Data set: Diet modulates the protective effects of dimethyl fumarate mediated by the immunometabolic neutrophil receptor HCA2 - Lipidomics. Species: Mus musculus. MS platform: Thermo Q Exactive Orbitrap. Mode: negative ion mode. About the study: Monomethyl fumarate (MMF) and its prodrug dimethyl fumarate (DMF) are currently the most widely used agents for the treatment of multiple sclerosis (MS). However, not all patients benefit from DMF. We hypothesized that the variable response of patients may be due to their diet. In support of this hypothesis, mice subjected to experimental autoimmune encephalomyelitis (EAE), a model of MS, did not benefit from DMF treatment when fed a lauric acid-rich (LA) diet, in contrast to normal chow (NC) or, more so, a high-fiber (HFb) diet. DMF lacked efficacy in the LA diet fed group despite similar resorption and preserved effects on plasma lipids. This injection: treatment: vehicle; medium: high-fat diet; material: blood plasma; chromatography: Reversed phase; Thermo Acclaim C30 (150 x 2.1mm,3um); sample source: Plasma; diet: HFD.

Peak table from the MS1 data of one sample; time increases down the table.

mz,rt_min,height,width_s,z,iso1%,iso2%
946.692,15.60,6.6e4,15,1,59,-
1183.721,15.60,6.5e4,12,-,-,-
1539.560,15.60,4.5e4,11,-,-,-
852.578,15.60,4.4e4,69,-,-,-
1189.590,15.60,4.4e4,29,1,69,-
1391.549,15.60,4.4e4,15,1,79,83
1259.583,15.60,4.3e4,12,-,-,-
1607.548,15.60,3.9e4,9,-,-,-
530.867,15.60,3.8e4,20,-,-,-
1619.552,15.60,3.5e4,16,-,-,-
1187.754,15.63,1.3e5,16,1,66,32
663.349,15.63,8.5e4,9,-,-,-
1335.601,15.63,8.5e4,15,-,-,-
673.378,15.63,7.4e4,9,-,-,-
1415.596,15.63,6.9e4,20,1,64,-
874.663,15.63,6.8e4,13,-,-,-
833.613,15.63,4.3e4,49,-,-,-
1209.736,15.63,4.3e4,14,-,-,-
1496.923,15.66,7.1e5,11,1,85,44
527.415,15.66,2.3e5,11,1,38,-
792.593,15.66,1.6e5,11,1,63,-
1383.875,15.66,1.4e5,11,1,64,34
1564.911,15.66,1.1e5,11,1,104,-
640.592,15.66,8.4e4,11,1,47,-
1076.660,15.66,6.5e4,28,-,-,-
1451.860,15.66,6.3e4,9,1,82,-
1605.539,15.66,5.7e4,15,-,-,-
1632.893,15.66,5.4e4,9,-,-,-
594.586,15.66,4.7e4,12,-,-,-
714.846,15.66,4.7e4,22,-,-,-
527.383,15.66,4.3e4,9,-,-,-
842.632,15.66,4.1e4,14,-,-,-
668.623,15.66,4.0e4,8,-,-,-
564.939,15.66,3.9e4,26,-,-,-
864.616,15.68,2.4e5,10,1,40,-
794.608,15.68,9.7e4,12,-,-,-
646.858,15.68,5.2e4,35,-,-,-
822.603,15.68,4.5e4,8,-,-,-
700.605,15.73,3.1e5,13,-,-,-
874.599,15.73,2.9e5,20,1,57,16
939.684,15.73,2.1e5,20,1,53,-
727.624,15.73,1.8e5,13,1,50,-
942.586,15.73,1.5e5,20,1,51,18
1010.574,15.73,1.1e5,18,1,48,-
702.602,15.73,1.0e5,9,-,-,-
1078.562,15.73,8.0e4,17,-,-,-
1022.634,15.73,7.7e4,15,1,56,-
1008.672,15.73,6.5e4,33,-,-,-
1039.725,15.73,5.9e4,10,1,73,-
1004.729,15.73,5.2e4,10,1,51,-
754.661,15.73,4.6e4,15,-,-,-
1214.537,15.73,4.3e4,15,1,69,-
1147.555,15.73,4.0e4,15,-,-,-
778.620,15.73,4.0e4,13,-,-,-
718.578,15.73,3.8e4,9,-,-,-
871.697,15.76,8.3e5,17,1,56,-
833.679,15.76,7.6e5,15,1,48,13
886.658,15.76,7.2e5,19,1,54,18
498.786,15.76,2.1e5,10,-,-,-
752.564,15.76,1.8e5,11,1,50,12
512.802,15.76,1.8e5,10,-,-,-
637.592,15.76,1.6e5,10,-,-,-
1036.757,15.76,1.6e5,12,1,63,20
901.666,15.76,1.5e5,17,1,53,-
954.647,15.76,1.2e5,18,1,54,20
352.855,15.76,1.1e5,12,-,-,-
773.657,15.76,1.1e5,17,1,51,-
970.732,15.76,9.9e4,10,1,60,-
500.787,15.76,9.5e4,6,-,-,-
514.802,15.76,9.4e4,6,-,-,-
726.548,15.76,9.0e4,11,-,-,-
811.673,15.76,8.8e4,15,-,-,-
648.368,15.76,8.3e4,24,1,50,-
526.818,15.76,6.8e4,6,-,-,-
483.799,15.76,6.6e4,9,-,-,-
654.583,15.76,6.3e4,9,-,-,-
591.586,15.76,6.2e4,10,-,-,-
990.751,15.76,6.1e4,9,1,74,-
677.402,15.76,5.7e4,18,-,-,-
944.717,15.76,5.1e4,9,-,-,-
627.563,15.76,4.7e4,9,-,-,-
678.397,15.76,3.8e4,9,-,-,-
826.637,15.76,3.8e4,14,-,-,-
970.657,15.76,3.7e4,12,-,-,-
854.677,15.80,8.1e5,14,1,55,-
678.608,15.80,3.6e5,11,1,47,14
782.611,15.80,3.4e5,14,1,47,16
808.671,15.80,3.2e5,14,1,59,26
632.602,15.80,2.2e5,11,1,50,-
695.598,15.80,1.3e5,9,1,42,-
668.579,15.80,1.1e5,11,-,-,-
892.648,15.80,1.1e5,16,1,44,-
922.660,15.80,1.0e5,9,1,57,-
692.623,15.80,7.9e4,18,1,47,-
744.595,15.80,6.7e4,17,1,56,-
1037.641,15.80,6.1e4,17,1,43,-
646.618,15.80,5.5e4,14,-,-,-
850.599,15.80,5.4e4,11,1,64,-
1105.625,15.80,4.1e4,17,1,61,-
898.704,15.80,3.7e4,9,-,-,-
885.716,15.80,3.5e4,12,-,-,-
812.667,15.83,2.6e5,13,1,52,-
856.626,15.83,1.2e5,11,-,-,-
806.879,15.85,4.8e4,37,-,-,-
662.613,15.85,3.7e4,8,-,-,-
537.902,15.85,3.6e4,17,-,-,-
674.589,15.88,8.3e5,12,1,44,31
701.608,15.88,6.1e5,8,1,44,13
816.616,15.88,2.5e5,12,1,49,-
790.601,15.88,9.1e4,23,1,49,-
802.516,15.88,7.1e4,8,1,46,-
1146.549,15.88,5.1e4,17,-,-,-
860.851,15.88,4.1e4,38,-,-,-
918.666,15.88,3.9e4,11,1,63,-
752.605,15.91,1.1e5,12,1,43,-
800.518,15.91,8.0e4,8,-,-,-
698.633,15.91,5.5e4,8,-,-,-
766.557,15.91,5.3e4,7,-,-,-
798.600,15.91,4.2e4,7,-,-,-
877.704,15.95,8.4e5,13,1,49,14
842.676,15.95,4.4e5,11,1,48,-
958.685,15.95,2.1e5,11,1,48,-
728.646,15.95,2.0e5,10,1,43,-
945.691,15.95,1.8e5,13,1,80,53
796.669,15.95,1.8e5,11,-,-,-
932.796,15.95,1.3e5,12,1,68,-
880.668,15.95,1.0e5,11,-,-,-
817.680,15.95,1.0e5,11,1,42,-
1013.679,15.95,9.1e4,13,1,65,-
882.664,15.95,8.6e4,23,1,49,-
907.686,15.95,5.4e4,9,-,-,-
768.556,15.95,4.4e4,7,-,-,-
1042.614,15.95,4.1e4,16,-,-,-
938.689,15.95,4.1e4,29,-,-,-
770.607,15.95,4.0e4,9,-,-,-
1149.653,15.95,3.8e4,11,-,-,-
923.702,15.95,3.8e4,12,-,-,-
1481.539,15.95,3.4e4,12,-,-,-
1185.616,15.97,8.0e5,18,1,57,18
890.697,15.97,6.7e5,11,1,53,15
1253.602,15.97,5.6e5,18,1,58,20
652.590,15.97,4.3e5,12,1,39,11
1321.590,15.97,4.3e5,20,1,61,20
606.585,15.97,2.7e5,12,1,37,-
995.668,15.97,1.9e5,17,1,50,-
830.675,15.97,1.9e5,10,-,-,-
794.609,15.97,1.8e5,13,1,47,-
1850.314,15.97,1.8e5,12,1,94,61
903.638,15.97,1.7e5,18,1,56,46
1199.632,15.97,1.7e5,18,1,53,-
1039.613,15.97,1.7e5,18,-,-,-
862.668,15.97,1.5e5,15,1,55,-
998.643,15.97,1.4e5,15,1,41,-
1175.587,15.97,1.4e5,18,-,-,-
1066.628,15.97,1.2e5,16,1,58,-
1986.289,15.97,1.1e5,13,1,108,60
784.670,15.97,1.1e5,9,-,-,-
1221.822,15.97,1.0e5,10,-,-,-
2054.274,15.97,9.7e4,13,1,133,84
837.648,15.97,9.5e4,15,-,-,-
2122.260,15.97,9.5e4,12,1,88,-
776.562,15.97,9.3e4,10,1,42,-
994.732,15.97,9.0e4,8,1,80,-
1338.579,15.97,9.0e4,18,1,43,-
642.562,15.97,8.5e4,15,-,-,-
1025.679,15.97,7.7e4,16,1,92,51
2190.248,15.97,6.7e4,15,1,106,-
1081.667,15.97,6.2e4,13,-,-,-
840.615,15.97,5.9e4,12,-,-,-
1381.547,15.97,5.1e4,20,-,-,-
1111.607,15.97,5.1e4,15,-,-,-
1540.577,15.97,4.8e4,20,-,-,-
1407.570,15.97,4.2e4,23,-,-,-
1399.531,15.97,4.1e4,18,1,89,-
481.464,15.97,3.7e4,52,-,-,-
1542.539,15.97,3.4e4,18,-,-,-
991.610,16.03,2.6e5,15,1,55,26
1646.355,16.03,2.1e5,12,1,99,56
498.785,16.03,2.0e5,8,-,-,-
1127.586,16.03,1.7e5,13,1,45,-
1782.325,16.03,1.7e5,12,1,111,55
868.691,16.03,1.7e5,13,1,49,-
1063.656,16.03,1.7e5,18,1,54,19
512.800,16.03,1.7e5,8,-,-,-
1714.341,16.03,1.7e5,13,1,121,54
1059.597,16.03,1.7e5,15,1,65,24
1131.643,16.03,1.6e5,15,1,66,-
686.426,16.03,1.4e5,17,1,51,-
658.396,16.03,1.4e5,10,-,-,-
889.705,16.03,1.3e5,12,-,-,-
928.683,16.03,1.2e5,17,1,27,-
714.459,16.03,1.1e5,10,-,-,-
1134.617,16.03,1.1e5,15,1,46,-
836.655,16.03,1.0e5,23,-,-,-
1195.571,16.03,9.9e4,17,1,64,-
352.854,16.03,9.7e4,13,-,-,-
930.655,16.03,9.5e4,17,1,54,-
1005.624,16.03,8.4e4,13,1,59,-
669.581,16.03,8.3e4,17,1,68,-
438.099,16.03,6.5e4,10,-,-,-
1331.546,16.03,6.2e4,15,1,65,-
336.859,16.03,6.2e4,15,-,-,-
1014.594,16.03,5.8e4,23,-,-,-
796.625,16.03,5.8e4,11,-,-,-
704.429,16.03,5.5e4,20,-,-,-
472.835,16.03,5.0e4,38,-,-,-
853.643,16.03,4.8e4,11,-,-,-
1277.573,16.03,4.8e4,13,1,54,-
1043.624,16.03,4.5e4,16,-,-,-
964.665,16.03,4.4e4,21,-,-,-
1247.583,16.03,4.3e4,16,1,73,-
1345.559,16.03,4.2e4,12,-,-,-
408.907,16.03,4.2e4,62,-,-,-
1141.597,16.03,4.1e4,13,-,-,-
1082.584,16.03,3.8e4,23,-,-,-
1073.612,16.03,3.6e4,10,-,-,-
866.631,16.06,2.3e5,13,1,55,-
896.678,16.06,2.0e5,23,1,59,-
971.625,16.06,1.6e5,16,1,57,54
1107.600,16.06,1.4e5,18,1,68,51
1918.304,16.06,1.4e5,13,1,107,70
1335.607,16.06,1.3e5,18,1,60,-
728.562,16.06,1.2e5,10,-,-,-
920.677,16.06,1.1e5,25,-,-,-
1263.558,16.06,9.2e4,15,1,60,-
845.746,16.06,7.7e4,11,-,-,-
957.691,16.06,7.0e4,15,-,-,-
1161.653,16.06,6.9e4,15,1,64,-
744.558,16.06,6.7e4,11,-,-,-
694.637,16.06,6.7e4,16,-,-,-
822.687,16.06,6.6e4,10,-,-,-
636.597,16.06,6.3e4,11,-,-,-
1093.666,16.06,6.2e4,16,1,109,-
1447.537,16.06,5.7e4,23,1,84,-
975.638,16.06,5.7e4,15,-,-,-
1607.557,16.06,5.7e4,23,-,-,-
1515.523,16.06,5.5e4,20,1,76,54
1474.553,16.06,5.4e4,16,1,64,-
948.705,16.06,5.4e4,16,1,60,-
1179.600,16.06,5.3e4,15,1,58,-
898.586,16.06,5.0e4,56,1,56,-
1365.614,16.06,4.4e4,16,-,-,-
1467.518,16.06,4.0e4,15,1,80,-
1383.556,16.06,3.7e4,16,-,-,-
1209.587,16.06,3.5e4,13,-,-,-
1389.577,16.09,2.7e5,20,1,66,26
1457.566,16.09,2.1e5,20,1,63,21
1267.619,16.09,1.4e5,18,1,56,-
1525.554,16.09,1.3e5,23,1,70,32
1243.575,16.09,1.1e5,17,1,66,-
1403.594,16.09,1.0e5,20,1,64,-
1311.561,16.09,9.7e4,20,1,68,-
1471.582,16.09,9.2e4,18,1,61,-
1202.606,16.09,9.2e4,16,1,66,-
1270.589,16.09,8.5e4,20,1,68,-
1040.614,16.09,7.9e4,18,1,100,-
1176.591,16.09,7.5e4,17,1,90,-
1379.549,16.09,7.3e4,23,1,61,-
1539.571,16.09,6.7e4,20,-,-,-
1229.640,16.09,6.1e4,18,1,53,-
1406.567,16.09,5.8e4,20,-,-,-
936.674,16.09,5.6e4,22,1,62,-
1297.626,16.09,5.2e4,16,-,-,-
1661.529,16.09,5.2e4,26,1,66,-
934.616,16.09,3.9e4,11,-,-,-
1315.570,16.09,3.7e4,16,-,-,-
1593.542,16.11,8.1e4,20,1,76,-
541.464,16.11,8.0e4,11,1,38,-
668.623,16.11,6.9e4,14,1,45,-
1180.797,16.11,3.8e4,8,-,-,-
1675.546,16.11,3.6e4,14,-,-,-
666.607,16.13,3.9e4,8,-,-,-
757.627,16.13,3.7e4,10,-,-,-
876.614,16.18,4.3e5,9,1,53,14
944.602,16.18,2.2e5,11,1,65,19
1080.576,16.18,1.4e5,9,1,58,-
1148.565,16.18,8.6e4,11,1,72,32
921.681,16.18,7.0e4,27,-,-,-
858.640,16.18,4.1e4,8,-,-,-
832.648,16.22,8.4e5,10,1,52,60
859.663,16.22,7.8e5,10,1,52,17
832.623,16.22,3.2e5,15,1,53,-
886.702,16.22,3.1e5,10,1,52,20
978.652,16.22,2.9e5,12,1,54,20
1012.590,16.22,1.7e5,11,1,63,-
900.612,16.22,1.6e5,12,1,52,21
856.692,16.22,1.6e5,12,-,-,-
1046.640,16.22,1.0e5,10,1,48,-
1090.854,16.22,1.0e5,10,1,80,29
896.598,16.22,8.5e4,10,1,58,-
964.584,16.22,8.4e4,12,-,-,-
770.610,16.22,7.9e4,13,1,57,-
730.579,16.22,7.5e4,13,-,-,-
1036.588,16.22,7.5e4,12,1,45,-
968.601,16.22,7.0e4,13,1,77,-
1216.551,16.22,6.6e4,11,1,79,-
1114.628,16.22,5.7e4,10,1,66,-
1100.559,16.22,5.3e4,9,-,-,-
1104.576,16.22,4.8e4,13,-,-,-
996.824,16.22,4.5e4,31,1,57,-
1284.538,16.22,4.4e4,13,1,109,-
1172.564,16.22,4.4e4,12,-,-,-
958.576,16.22,4.3e4,10,-,-,-
954.555,16.22,4.0e4,11,-,-,-
919.697,16.22,4.0e4,9,-,-,-
926.615,16.22,3.9e4,9,-,-,-
941.593,16.22,3.8e4,10,-,-,-
1352.522,16.22,3.8e4,10,-,-,-
828.698,16.25,6.3e5,12,1,56,17
678.608,16.25,3.3e5,12,1,53,15
632.601,16.25,2.4e5,12,1,42,15
942.691,16.25,2.1e5,12,1,69,20
864.675,16.25,1.7e5,12,1,57,45
894.664,16.25,1.3e5,16,1,51,-
891.694,16.25,1.1e5,12,1,48,-
1010.678,16.25,7.8e4,10,1,42,-
960.568,16.25,6.2e4,12,-,-,-
992.665,16.25,4.4e4,10,-,-,-
756.595,16.29,4.0e5,13,1,53,-
695.598,16.29,1.2e5,12,1,43,-
693.550,16.29,1.2e5,10,1,46,-
924.674,16.29,1.2e5,13,-,-,-
668.579,16.29,9.6e4,10,-,-,-
824.583,16.29,8.7e4,13,1,44,-
498.786,16.29,8.6e4,11,-,-,-
1187.756,16.29,3.8e4,25,1,54,-
892.569,16.32,4.4e4,15,-,-,-
1056.745,16.32,4.0e4,11,-,-,-
820.649,16.35,1.6e5,21,1,47,17
1510.943,16.35,7.2e4,13,1,77,43
990.682,16.35,5.9e4,25,1,67,-
1058.671,16.35,3.6e4,17,1,68,-
922.696,16.38,3.6e5,21,1,61,11
784.627,16.38,1.7e5,13,1,32,-
1000.744,16.38,4.0e4,15,1,72,-
778.581,16.40,5.4e4,17,-,-,-
996.749,16.40,5.0e4,17,1,58,-
874.599,16.43,2.2e5,11,1,51,-
942.587,16.43,1.1e5,11,1,57,-
682.640,16.43,1.1e5,9,1,43,-
1010.575,16.43,9.3e4,11,1,54,-
728.645,16.43,7.0e4,11,-,-,-
1078.562,16.43,6.7e4,11,1,64,-
1214.539,16.43,4.0e4,9,1,63,-
732.595,16.47,2.4e5,11,1,47,-
1018.747,16.47,1.7e5,11,1,62,47
972.741,16.47,8.3e4,11,1,68,-
800.583,16.47,7.9e4,9,1,31,-
1086.733,16.47,6.9e4,11,1,51,-
970.617,16.47,6.8e4,13,1,69,-
1146.550,16.47,5.9e4,9,1,48,-
678.643,16.47,4.8e4,13,-,-,-
748.846,16.47,3.5e4,30,-,-,-
1055.736,16.47,3.4e4,13,-,-,-
700.914,16.47,3.4e4,34,-,-,-
834.642,16.50,5.6e5,13,1,55,16
706.638,16.50,1.9e5,10,1,42,-
940.801,16.50,1.7e5,14,1,75,-
902.629,16.50,1.1e5,13,1,65,-
728.540,16.50,7.2e4,10,-,-,-
953.697,16.50,5.6e4,12,1,58,-
666.843,16.50,5.2e4,78,-,-,-
680.859,16.50,4.8e4,34,-,-,-
612.871,16.50,4.5e4,15,-,-,-
390.375,16.50,4.5e4,8,-,-,-
734.830,16.50,4.2e4,32,-,-,-
530.867,16.50,3.9e4,32,-,-,-
1185.737,16.50,3.7e4,13,-,-,-
791.539,16.54,5.4e5,8,1,50,15
781.511,16.54,3.6e5,8,-,-,-
736.648,16.54,3.3e5,14,1,51,15
885.710,16.54,2.5e5,14,-,-,-
808.522,16.54,2.1e5,12,1,51,103
774.529,16.54,1.6e5,12,1,52,-
783.508,16.54,1.4e5,8,-,-,-
1163.755,16.54,1.3e5,19,1,81,37
774.561,16.54,1.3e5,12,1,41,69
1330.216,16.54,1.0e5,8,1,74,-
1340.243,16.54,9.5e4,8,1,89,-
769.649,16.54,5.4e4,10,1,74,-
1038.603,16.54,5.3e4,12,-,-,-
887.716,16.54,5.1e4,12,-,-,-
826.680,16.57,6.5e5,10,1,53,-
872.682,16.57,5.3e5,27,1,55,18
588.900,16.57,3.7e5,36,1,10,-
826.598,16.57,3.4e5,12,1,49,11
520.912,16.57,2.8e5,41,1,10,-
724.876,16.57,2.2e5,33,1,14,-
940.672,16.57,1.7e5,18,-,-,-
894.586,16.57,1.5e5,10,1,61,-
792.864,16.57,1.3e5,32,-,-,-
964.664,16.57,1.2e5,10,1,53,-
848.700,16.57,1.2e5,15,-,-,-
962.573,16.57,1.2e5,12,1,75,-
729.547,16.57,1.1e5,12,-,-,-
860.852,16.57,9.8e4,28,-,-,-
1030.561,16.57,9.6e4,10,1,61,-
1098.550,16.57,9.5e4,10,1,44,-
646.859,16.57,7.5e4,31,-,-,-
578.871,16.57,7.4e4,41,-,-,-
